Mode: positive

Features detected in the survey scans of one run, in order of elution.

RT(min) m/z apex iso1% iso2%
0.06 100.937 5.1e0 - -
0.06 100.504 3.0e0 - -
0.12 117.940 2.0e1 - -
0.14 111.976 7.1e0 - -
0.14 160.958 2.0e0 - -
0.14 210.924 3.0e0 - -
0.14 371.336 2.0e0 - -
0.16 143.963 1.8e1 - -
0.17 111.967 3.0e0 - -
0.19 195.951 3.0e0 - -
0.23 100.935 4.1e0 - -
0.24 143.006 3.0e0 - -
0.25 106.990 3.0e0 - -
0.25 145.942 2.8e1 - -
0.25 100.514 2.0e0 - -
0.26 130.971 4.7e1 - -
0.26 114.975 1.5e1 - -
0.27 117.943 2.6e1 - -
0.27 145.935 2.3e1 - -
0.28 128.953 3.3e1 - -
0.30 258.893 1.6e1 - -
0.31 114.971 1.3e1 - -
0.32 111.023 1.1e1 - -
0.34 163.103 1.5e1 - -
0.35 107.954 1.0e1 - -
0.35 149.951 6.1e0 - -
0.36 143.963 2.8e1 - -
0.36 128.952 3.6e1 - -
0.36 223.077 5.1e0 - -
0.37 112.950 1.0e1 - -
0.37 118.941 9.1e0 - -
0.38 115.956 4.1e0 - -
0.41 145.935 2.8e1 - -
0.42 113.969 4.4e1 - -
0.42 111.975 7.1e0 - -
0.42 453.794 5.1e0 - -
0.44 117.929 1.4e1 - -
0.44 100.508 3.0e0 - -
0.45 113.965 5.0e1 - -
0.45 186.957 1.9e1 - -
0.45 139.958 5.3e0 - -
0.45 115.981 4.4e0 - -
0.46 143.969 1.9e1 - -
0.46 171.159 4.3e0 - -
0.47 143.963 2.4e1 - -
0.47 111.025 1.0e1 - -
0.49 151.964 6.1e0 - -
0.49 306.862 2.0e0 - -
0.50 101.961 5.1e0 - -
0.53 285.052 2.0e0 - -
0.54 117.939 2.4e1 - -
0.54 193.938 4.1e0 - -
0.55 186.964 1.9e1 - -
0.55 114.075 1.2e1 - -
0.55 149.038 1.0e1 - -
0.56 146.981 4.1e0 - -
0.57 193.933 4.1e0 - -
0.58 128.953 3.6e1 - -
0.58 118.939 1.2e1 - -
0.59 130.970 4.5e1 - -
0.60 113.967 4.5e1 - -
0.60 163.104 1.0e1 - -
0.60 262.872 8.1e0 - -
0.61 105.968 7.5e0 - -
0.63 141.963 1.2e2 10 -
0.63 140.995 6.2e0 - -
0.66 101.052 3.0e0 - -
0.68 129.140 9.1e0 - -
0.70 584.894 1.2e2 - -
0.71 555.862 1.1e2 - -
0.71 496.912 1.1e2 - -
0.71 112.971 9.3e1 - -
0.71 557.863 7.9e1 - -
0.71 123.045 6.7e1 - -
0.71 133.003 6.6e1 - -
0.71 840.868 4.9e1 - -
0.71 729.854 4.3e1 - -
0.71 885.325 2.8e1 - -
0.71 110.310 2.5e1 - -
0.71 204.975 2.1e1 - -
0.72 614.892 1.1e2 - -
0.72 386.931 1.0e2 - -
0.72 870.831 9.1e1 - -
0.72 130.027 6.1e1 - -
0.72 256.945 6.1e1 - -
0.72 110.265 5.2e1 - -
0.72 354.938 4.1e1 - -
0.72 149.959 3.4e1 - -
0.72 131.041 1.5e1 - -
0.73 100.024 8.8e1 - -
0.73 703.795 5.0e1 - -
0.79 930.567 8.3e1 - -
0.85 133.063 5.8e1 - -
0.85 176.895 4.1e1 - -
0.85 131.056 6.3e1 - -
0.91 491.186 1.0e2 - -
0.91 305.144 5.7e1 - -
0.92 109.031 5.0e1 - -
0.92 120.072 4.5e1 - -
0.93 136.064 1.2e2 - -
0.93 1049.359 8.9e1 - -
0.93 1749.442 8.9e1 - -
0.93 146.093 7.7e1 - -
0.93 462.190 7.4e1 - -
0.93 189.045 3.9e1 - -
0.94 134.049 9.6e1 - -
0.94 613.164 8.4e1 - -
0.94 451.051 7.1e1 - -
0.94 106.047 2.5e1 - -
0.95 738.157 9.6e1 - -
0.97 210.944 1.8e1 - -
0.98 102.051 2.8e1 - -
0.99 607.094 6.6e1 - -
0.99 625.078 2.8e1 - -
1.01 707.211 6.7e1 - -
1.01 174.897 3.9e1 - -
1.01 105.112 1.9e1 - -
1.02 264.024 5.1e1 - -
1.02 165.058 4.1e1 - -
1.03 463.067 4.9e1 - -
1.03 491.181 2.1e1 - -
1.03 537.085 1.9e1 - -
1.03 448.163 1.7e1 - -
1.03 219.032 1.7e1 - -
1.04 134.046 5.2e1 - -
1.05 127.043 5.6e1 - -
1.05 106.051 1.4e1 - -
1.06 503.035 1.8e1 - -
1.07 115.042 2.6e1 - -
1.08 123.052 4.1e1 - -
1.08 115.047 2.3e1 - -
1.08 116.038 9.4e0 - -
1.09 127.040 3.8e1 - -
1.09 163.066 1.3e1 - -
1.10 171.031 1.4e1 - -
1.10 440.047 1.1e1 - -
1.11 366.112 4.4e1 - -
1.11 806.245 8.1e0 - -
1.12 129.013 1.7e1 - -
1.13 133.061 3.1e1 - -
1.13 111.020 1.4e1 - -
1.14 157.017 5.7e1 - -
1.14 189.048 3.9e1 - -
1.16 175.021 1.3e1 - -
1.17 368.005 2.0e1 - -
1.17 433.017 1.4e1 - -
1.17 169.015 1.3e1 - -
1.17 248.046 1.1e1 - -
1.17 124.045 9.1e0 - -
1.17 613.181 7.1e0 - -
1.18 157.020 5.0e1 - -
1.18 557.121 2.6e1 - -
1.19 215.023 4.1e1 - -
1.19 150.065 2.8e1 - -
1.20 111.006 1.6e1 - -
1.20 105.116 1.3e1 - -
1.21 558.087 2.0e1 - -
1.21 348.080 1.3e1 - -
1.23 147.078 7.1e1 - -
1.23 276.002 3.6e1 - -
1.23 149.062 1.5e1 - -
1.23 171.033 1.1e1 - -
1.23 129.022 6.7e1 - -
1.23 363.005 4.4e1 - -
1.23 265.018 2.6e1 - -
1.25 227.021 1.3e1 - -
1.25 724.037 6.1e0 - -
1.25 106.055 6.1e0 - -
1.28 165.056 2.9e1 - -
1.29 382.078 1.0e2 - -
1.29 134.049 3.3e1 - -
1.29 113.967 1.5e1 - -
1.29 514.126 7.2e1 - -
1.29 127.040 4.1e1 - -
1.29 174.077 1.6e1 - -
1.30 127.045 4.2e1 - -
1.31 152.061 7.9e1 - -
1.31 116.065 1.3e1 - -
1.32 136.065 1.0e2 - -
1.32 486.116 6.3e1 - -
1.32 112.051 5.5e1 - -
1.33 146.095 8.4e1 - -
1.33 124.042 5.3e1 - -
1.33 143.038 2.2e1 - -
1.33 258.100 8.1e0 - -
1.34 426.020 2.0e1 - -
1.34 175.111 1.3e1 - -
1.34 231.002 3.7e1 - -
1.34 203.053 1.7e1 - -
1.36 247.050 4.9e1 - -
1.36 111.011 3.7e1 - -
1.37 102.059 2.1e1 - -
1.37 366.098 1.4e1 - -
1.38 102.054 1.7e1 - -
1.40 275.999 2.2e1 - -
1.40 116.036 1.3e1 - -
1.40 454.983 9.2e0 - -
1.40 378.002 9.1e0 - -
1.40 385.930 6.1e0 - -
1.40 123.050 6.3e1 - -
1.40 165.061 5.3e1 - -
1.41 104.056 5.4e1 - -
1.42 104.109 6.4e1 - -
1.44 175.033 3.0e1 - -
1.44 127.045 2.7e1 - -
1.45 308.094 8.8e1 - -
1.45 128.958 1.3e1 - -
1.45 171.038 1.1e1 - -
1.45 175.117 7.1e0 - -
1.46 335.957 1.9e1 - -
1.47 396.013 1.7e1 - -
1.48 664.093 2.6e1 - -
1.48 289.972 6.1e0 - -
1.49 227.021 1.1e2 - -
1.49 222.070 1.0e2 - -
1.49 143.038 6.9e1 - -
1.49 189.046 3.6e1 - -
1.49 557.151 1.6e1 - -
1.49 397.026 9.1e0 - -
1.50 407.028 6.8e1 - -
1.50 431.960 2.8e1 - -
1.50 134.050 1.7e1 - -
1.50 443.984 1.3e1 - -
1.51 175.030 6.1e1 - -
1.51 116.072 1.9e1 - -
1.51 102.062 1.4e1 - -
1.51 299.957 7.1e0 - -
1.51 157.018 1.0e2 - -
1.51 231.000 9.8e1 - -
1.52 130.052 9.2e1 - -
1.52 111.007 8.7e1 - -
1.52 147.030 5.4e1 - -
1.52 263.962 3.0e1 - -
1.52 428.040 1.7e1 - -
1.54 246.151 1.5e1 - -
1.56 158.964 2.5e1 - -
1.58 128.951 2.0e1 - -
1.59 136.073 1.0e1 - -
1.60 643.180 1.0e1 - -
1.60 184.074 8.1e0 - -
1.61 102.051 1.1e1 - -
1.61 257.969 5.1e0 - -
1.62 127.042 2.9e1 - -
1.62 113.968 2.3e1 - -
1.62 130.976 2.0e1 - -
1.62 396.039 1.5e1 - -
1.62 673.190 1.4e1 - -
1.62 121.062 1.7e1 - -
1.62 407.998 7.1e0 - -
1.63 256.142 4.8e1 - -
1.65 124.049 2.3e1 - -
1.65 228.052 4.1e0 - -
1.66 170.088 4.7e1 - -
1.66 233.975 6.1e0 - -
1.67 139.023 3.1e1 - -
1.68 130.969 1.8e1 - -
1.68 154.990 6.1e0 - -
1.68 149.961 4.1e0 - -
1.69 524.201 3.6e1 - -
1.69 116.073 7.2e0 - -
1.70 141.963 4.5e1 - -
1.70 121.067 2.7e1 - -
1.70 148.064 2.6e1 - -
1.70 102.097 3.8e0 - -
1.70 338.140 3.0e0 - -
1.71 514.127 1.6e1 - -
1.71 163.097 1.2e1 - -
1.71 129.040 7.5e0 - -
1.71 323.588 3.0e0 - -
1.72 113.962 2.3e1 - -
1.72 102.092 6.1e0 - -
1.73 139.005 2.8e1 - -
1.73 157.038 1.8e1 - -
1.74 120.081 5.1e0 - -
1.75 128.955 2.5e1 - -
1.77 127.039 2.0e1 - -
1.77 112.047 5.1e0 - -
1.78 305.992 8.2e0 - -
1.78 172.069 1.5e1 - -
1.79 130.055 1.2e2 - -
1.80 130.051 1.1e2 - -
1.80 385.093 6.6e1 - -
1.80 148.063 3.2e1 - -
1.81 130.968 2.0e1 - -
1.81 102.096 6.1e0 - -
1.82 115.044 1.1e1 - -
1.83 145.058 1.2e1 - -
1.83 203.043 7.1e0 - -
1.84 113.036 1.2e2 - -
1.84 420.184 2.5e1 - -
1.84 121.062 6.1e0 - -
1.84 229.161 1.2e2 - -
1.84 129.027 1.8e1 - -
1.84 143.045 7.1e0 - -
1.86 119.052 5.5e1 - -
1.86 524.197 5.4e1 - -
1.86 413.087 1.3e1 - -
1.87 308.090 1.2e2 - -
1.87 166.064 8.7e1 - -
1.87 269.165 8.0e1 - -
1.87 361.014 1.9e1 - -
1.87 363.152 1.0e1 - -
1.88 289.976 6.5e1 - -
1.89 221.095 4.7e1 - -
1.89 157.035 1.2e1 - -
1.89 152.060 1.0e2 - -
1.89 538.110 3.0e1 - -
1.89 421.102 7.1e0 - -
1.90 116.071 2.6e1 - -
1.90 118.078 8.1e0 - -
1.91 170.051 6.5e1 - -
1.91 115.082 1.0e1 - -
1.91 102.052 8.1e0 - -
1.91 171.048 7.1e0 - -
1.92 130.970 2.2e1 - -
1.95 127.051 6.1e0 - -
1.95 260.168 6.9e1 - -
1.96 270.242 1.5e1 - -
1.97 242.151 9.1e0 - -
1.98 158.967 4.0e1 - -
1.98 631.164 7.1e0 - -
1.99 130.973 2.7e1 - -
2.00 129.019 1.2e1 - -
2.00 101.040 5.1e0 - -
2.00 175.124 8.1e0 - -
2.00 148.053 8.1e0 - -
2.01 114.073 1.5e1 - -
2.02 116.073 7.7e1 - -
2.02 780.315 5.5e1 - -
2.02 288.214 5.1e1 - -
2.02 141.958 2.8e1 - -
2.02 544.166 2.1e1 - -
2.02 700.112 3.0e0 - -
2.03 133.109 8.6e1 - -
2.03 115.046 6.1e0 - -
2.04 365.095 8.9e0 - -
2.04 169.978 6.1e0 - -
2.05 322.083 2.0e1 - -
2.05 551.194 5.1e0 - -
2.06 127.036 8.9e0 - -
2.06 186.077 2.5e1 - -
2.07 141.964 4.7e1 - -
2.07 112.041 3.1e0 - -
2.09 113.969 4.3e1 - -
2.10 184.061 4.7e1 - -
2.10 246.149 4.1e1 - -
2.10 145.943 1.2e1 - -
2.11 130.050 1.6e1 - -
2.11 102.091 5.1e0 - -
2.11 503.169 4.1e0 - -
2.12 100.509 9.8e0 - -
2.13 139.020 1.2e1 - -
2.13 101.045 6.1e0 - -
2.13 194.945 4.1e0 - -
2.14 169.007 5.1e0 - -
2.15 128.958 3.6e1 - -
2.15 130.971 3.5e1 - -
2.15 145.936 1.0e1 - -
2.15 355.117 5.9e0 - -
2.16 123.042 1.9e1 - -
2.16 148.057 1.5e1 - -
2.17 262.147 2.6e1 - -
2.17 127.042 1.6e1 - -
2.18 114.072 1.8e1 - -
2.19 128.954 4.6e1 - -
2.20 133.068 1.2e1 - -
2.20 148.066 1.2e1 - -
2.20 377.085 9.0e0 - -
2.21 186.965 2.5e1 - -
2.22 462.121 7.0e0 - -
2.23 179.083 1.5e1 - -
2.24 112.971 6.1e0 - -
2.25 203.144 1.2e2 - -
2.25 160.082 7.1e1 - -
2.25 137.064 1.2e1 - -
2.25 460.236 8.5e0 - -
2.26 206.108 3.4e1 - -
2.26 291.109 1.4e1 - -
2.27 141.071 7.7e0 - -
2.28 155.000 7.4e0 - -
2.28 112.012 6.1e0 - -
2.29 136.076 1.2e1 - -
2.30 348.184 2.4e1 - -
2.30 190.128 1.2e1 - -
2.31 388.225 6.8e1 - -
2.31 128.955 3.8e1 - -
2.32 113.966 4.4e1 - -
2.33 310.175 1.9e1 - -
2.35 156.986 6.1e0 - -
2.35 255.964 4.1e0 - -
2.36 115.968 1.4e1 - -
2.36 294.131 1.1e1 - -
2.37 268.117 1.2e1 - -
2.37 156.965 5.1e0 - -
2.38 130.972 3.9e1 - -
2.38 114.974 1.2e1 - -
2.38 100.510 6.1e0 - -
2.39 128.957 4.1e1 - -
2.40 121.088 3.3e1 - -
2.41 305.126 9.1e1 - -
